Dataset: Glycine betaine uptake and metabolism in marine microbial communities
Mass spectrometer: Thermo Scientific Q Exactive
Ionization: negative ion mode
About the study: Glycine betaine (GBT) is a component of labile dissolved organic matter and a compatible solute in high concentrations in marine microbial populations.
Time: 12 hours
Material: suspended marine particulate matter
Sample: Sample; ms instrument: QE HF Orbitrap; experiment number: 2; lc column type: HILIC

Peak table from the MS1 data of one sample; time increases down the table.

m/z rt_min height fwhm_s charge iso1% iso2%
137.9395 4.00 1.2e5 13 - - -
146.0237 4.02 8.0e4 6 - - -
63.9994 4.03 1.6e5 5 - - -
60.9474 4.05 4.4e5 17 - - -
316.7390 4.06 4.4e5 11 - - -
122.9663 4.06 1.0e5 6 - - -
134.0349 4.08 3.5e5 17 - - -
318.7372 4.08 3.1e5 8 - - -
211.8821 4.08 1.5e5 7 - - -
215.8372 4.08 1.4e5 7 - - -
80.9639 4.10 1.1e6 133 - - -
94.0286 4.10 1.4e5 12 - - -
88.0028 4.10 1.3e5 13 - - -
97.0395 4.10 1.1e5 19 - - -
239.1129 4.10 9.6e4 7 - - -
239.1063 4.10 9.4e4 10 - - -
145.0860 4.11 1.6e5 48 - - -
443.6439 4.11 1.2e5 10 - - -
131.0352 4.13 5.2e5 7 - - -
130.0400 4.13 4.5e5 10 - - -
311.1688 4.13 1.4e5 15 - - -
281.2486 4.13 1.0e5 6 - - -
92.0242 4.14 1.1e6 4 - - -
145.0510 4.14 1.1e6 4 - - -
133.0509 4.14 6.1e5 6 - - -
121.0508 4.14 6.0e5 6 - - -
147.0666 4.14 5.8e5 5 - - -
136.0505 4.14 5.7e5 6 - - -
163.0616 4.14 5.7e5 6 - - -
171.0668 4.14 5.6e5 6 - - -
186.0778 4.14 5.4e5 7 - - -
148.0506 4.14 5.4e5 6 - - -
111.0552 4.14 5.3e5 6 - - -
81.0445 4.14 5.1e5 4 - - -
110.0347 4.14 5.1e5 6 - - -
120.0555 4.14 4.9e5 6 - - -
157.0510 4.14 4.5e5 7 - - -
159.0668 4.14 4.3e5 6 - - -
68.0130 4.14 4.3e5 12 - - -
118.0399 4.14 4.2e5 6 - - -
122.0349 4.14 3.7e5 12 - - -
124.0505 4.14 3.5e5 12 - - -
175.0617 4.14 3.4e5 6 - - -
173.0823 4.14 3.3e5 11 - - -
99.0188 4.14 3.1e5 6 - - -
177.0772 4.14 2.8e5 8 - - -
65.9972 4.14 2.7e5 7 - - -
95.0239 4.14 2.6e5 16 - - -
162.0664 4.14 2.6e5 10 - - -
161.0823 4.14 2.5e5 6 - - -
96.0555 4.14 2.3e5 15 - - -
144.0557 4.14 2.2e5 8 - - -
146.0713 4.14 2.2e5 14 - - -
198.0779 4.14 2.1e5 12 - - -
189.0772 4.14 1.9e5 7 - - -
74.0234 4.14 1.7e5 34 - - -
184.0620 4.14 1.5e5 8 - - -
96.0079 4.14 1.5e5 16 - - -
125.0346 4.14 1.2e5 12 - - -
239.1399 4.16 1.1e5 8 - - -
61.0166 4.17 1.1e6 10 - - -
60.9827 4.20 9.4e5 9 - - -
146.9649 4.22 1.1e6 27 - - -
114.9351 4.22 5.5e5 13 - - -
141.0004 4.22 9.5e4 17 - - -
227.9376 4.23 2.3e5 27 - - -
111.0188 4.23 1.4e5 15 - - -
115.0389 4.25 5.0e5 37 - - -
161.9126 4.25 1.8e5 12 - - -
60.8695 4.27 7.1e5 14 - - -
63.9912 4.27 2.7e5 21 - - -
154.0864 4.27 1.7e5 14 - - -
96.9761 4.27 1.1e5 7 - - -
116.0288 4.27 1.0e5 13 - - -
325.1843 4.28 1.1e5 15 - - -
284.2677 4.30 3.1e5 17 - - -
92.0493 4.31 1.4e5 26 - - -
207.0870 4.31 1.1e5 5 - - -
61.9980 4.36 2.0e5 8 - - -
88.0028 4.36 1.4e5 8 - - -
194.0754 4.36 1.4e5 12 - - -
138.0662 4.36 1.3e5 7 - - -
90.9701 4.36 1.2e5 7 - - -
132.0556 4.37 9.9e5 5 - - -
60.9666 4.37 7.1e5 7 - - -
120.0556 4.37 4.8e5 5 - - -
130.0400 4.37 4.8e5 6 - - -
105.0446 4.37 4.2e5 7 - - -
131.0353 4.37 4.2e5 5 - - -
227.9348 4.37 2.4e5 52 - - -
137.9394 4.37 1.0e5 13 - - -
114.9350 4.39 5.1e5 9 - - -
121.0508 4.39 3.2e5 15 - - -
87.0188 4.39 1.3e5 15 - - -
129.0910 4.41 2.0e5 6 - - -
61.0273 4.42 3.3e5 22 - - -
114.9350 4.44 5.8e5 6 - - -
214.0803 4.44 2.5e5 25 - - -
96.9588 4.44 1.6e5 8 - - -
102.0548 4.44 1.1e5 15 - - -
60.9783 4.48 2.1e5 22 - - -
100.0392 4.48 1.8e5 42 - - -
154.0864 4.48 1.4e5 19 - - -
100.0028 4.50 1.1e5 8 - - -
110.0347 4.51 2.7e5 9 - - -
63.9994 4.51 1.8e5 8 - - -
239.1397 4.51 1.1e5 12 - - -
60.9738 4.53 1.6e5 23 - - -
114.9350 4.54 5.6e5 9 - - -
82.0286 4.54 4.6e5 7 - - -
92.0241 4.54 3.4e5 7 - - -
311.1689 4.54 1.5e5 28 - - -
96.0555 4.54 1.4e5 6 - - -
107.0351 4.56 1.0e6 7 - - -
560.8756 4.56 1.9e5 51 - - -
281.2487 4.61 1.2e5 12 - - -
129.0545 4.61 9.9e4 9 - - -
162.9591 4.62 2.0e5 41 - - -
227.2013 4.62 1.8e5 34 - - -
82.0398 4.64 9.0e5 4 - - -
91.0290 4.64 8.7e5 4 - - -
132.0556 4.64 8.7e5 4 - - -
65.0133 4.64 8.0e5 6 - - -
60.9666 4.64 7.6e5 9 - - -
92.0241 4.64 6.0e5 7 - - -
60.8695 4.64 5.9e5 10 - - -
136.0505 4.64 5.8e5 5 - - -
68.0130 4.64 4.4e5 15 - - -
111.0551 4.64 4.1e5 10 - - -
99.0188 4.64 3.9e5 10 - - -
133.0509 4.64 3.8e5 3 - - -
148.0506 4.64 3.6e5 20 - - -
130.0399 4.64 2.9e5 3 - - -
124.0505 4.64 2.1e5 23 - - -
87.0075 4.64 1.7e5 13 - - -
61.0166 4.65 1.0e6 7 - - -
178.0804 4.68 2.0e5 36 - - -
102.0548 4.68 1.3e5 62 - - -
114.9350 4.72 5.4e5 13 - - -
131.0702 4.73 1.8e5 59 - - -
122.9663 4.73 1.4e5 8 - - -
129.0597 4.75 8.9e4 8 - - -
71.0126 4.76 6.1e5 40 - - -
173.0823 4.76 2.4e5 11 - - -
96.0555 4.76 1.5e5 9 - - -
60.9667 4.78 1.1e6 6 - - -
61.0165 4.78 1.1e6 4 - - -
73.0282 4.78 5.4e5 53 - - -
227.9321 4.78 2.0e5 10 - - -
80.0105 4.78 1.9e5 18 - - -
325.1844 4.79 1.2e5 14 - - -
91.0289 4.81 1.1e6 4 - - -
145.0509 4.81 7.7e5 5 - - -
120.0555 4.81 6.8e5 4 - - -
105.0446 4.81 5.5e5 6 - - -
157.0511 4.81 4.5e5 9 - - -
118.0399 4.81 4.2e5 10 - - -
121.0508 4.81 4.1e5 12 - - -
61.0109 4.81 2.2e5 10 - - -
198.0780 4.81 2.1e5 9 - - -
162.0664 4.81 2.0e5 9 - - -
213.0886 4.81 1.7e5 9 - - -
188.0927 4.81 1.1e5 7 - - -
90.9702 4.83 1.4e5 7 - - -
180.0894 4.84 2.4e5 26 - - -
63.9994 4.84 1.8e5 16 - - -
74.0235 4.84 1.3e5 9 - - -
188.9389 4.84 1.1e5 6 - - -
87.0188 4.86 1.1e5 17 - - -
96.9686 4.87 1.2e5 9 - - -
194.9052 4.90 2.7e5 22 - - -
61.0019 4.92 9.0e5 4 - - -
180.0933 4.93 4.5e5 30 - - -
61.0367 4.93 2.0e5 4 - - -
154.0865 4.93 1.2e5 21 - - -
124.0505 4.97 2.7e5 9 - - -
146.0714 4.97 2.5e5 25 - - -
214.0802 4.97 1.6e5 53 - - -
93.9997 4.97 1.2e5 14 - - -
145.0509 4.98 7.0e5 4 - - -
120.0556 4.98 6.0e5 5 - - -
171.0667 4.98 6.0e5 21 - - -
121.0508 4.98 5.7e5 5 - - -
133.0509 4.98 5.4e5 3 - - -
130.0400 4.98 4.9e5 6 - - -
186.0778 4.98 4.9e5 10 - - -
163.0616 4.98 4.4e5 15 - - -
131.0353 4.98 4.2e5 5 - - -
118.0399 4.98 3.7e5 7 - - -
74.9895 4.98 3.3e5 13 - - -
150.0663 4.98 3.2e5 16 - - -
162.0776 4.98 2.9e5 5 - - -
177.0773 4.98 2.6e5 6 - - -
122.0345 4.98 2.1e5 5 - - -
149.0459 4.98 2.1e5 9 - - -
115.0389 4.98 1.6e5 33 - - -
239.1059 4.98 1.4e5 6 - - -
135.0965 4.98 1.3e5 7 - - -
87.0075 4.98 1.2e5 13 - - -
112.9980 5.00 1.3e5 20 - - -
